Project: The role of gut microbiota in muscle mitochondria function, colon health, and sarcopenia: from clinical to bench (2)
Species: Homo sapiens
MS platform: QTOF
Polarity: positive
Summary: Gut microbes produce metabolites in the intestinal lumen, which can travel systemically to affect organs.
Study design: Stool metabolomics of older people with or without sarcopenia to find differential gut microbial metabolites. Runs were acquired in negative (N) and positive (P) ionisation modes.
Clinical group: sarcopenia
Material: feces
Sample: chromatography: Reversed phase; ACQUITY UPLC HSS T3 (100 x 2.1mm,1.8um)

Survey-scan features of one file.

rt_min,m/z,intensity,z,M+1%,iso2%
5.08,633.290,4.7e2,-,-,-
5.08,347.182,4.4e2,-,-,-
5.08,511.282,4.1e2,-,-,-
5.08,210.112,3.5e2,-,-,-
5.08,253.179,2.9e2,-,-,-
5.09,309.205,9.6e2,-,-,-
5.10,235.131,7.7e2,-,-,-
5.10,434.289,5.2e2,-,-,-
5.10,82.998,4.0e2,-,-,-
5.10,256.964,1.6e3,-,-,-
5.10,381.310,8.5e2,-,-,-
5.10,251.125,3.7e2,-,-,-
5.10,261.101,3.3e2,-,-,-
5.10,332.206,3.0e2,-,-,-
5.10,283.190,2.6e2,-,-,-
5.11,385.175,6.2e2,-,-,-
5.11,336.253,2.9e2,-,-,-
5.12,337.161,3.2e2,-,-,-
5.13,383.233,5.2e2,-,-,-
5.13,175.028,3.3e2,-,-,-
5.14,342.227,6.2e2,-,-,-
5.14,356.243,4.9e2,-,-,-
5.14,383.167,4.8e2,-,-,-
5.14,543.295,4.6e2,-,-,-
5.15,162.032,1.6e3,-,-,-
5.15,98.070,1.1e3,-,-,-
5.15,114.064,8.6e2,-,-,-
5.15,345.051,7.3e2,-,-,-
5.15,242.130,5.5e2,-,-,-
5.15,259.097,5.4e2,-,-,-
5.15,635.164,5.3e2,-,-,-
5.15,432.274,2.7e2,-,-,-
5.15,347.160,1.5e3,-,-,-
5.16,493.387,1.4e3,1,30,-
5.16,533.380,7.7e2,-,-,-
5.16,511.398,5.1e2,-,-,-
5.16,163.042,3.1e2,-,-,-
5.17,331.165,6.5e2,-,-,-
5.17,319.163,3.6e2,-,-,-
5.18,605.332,1.3e3,1,34,-
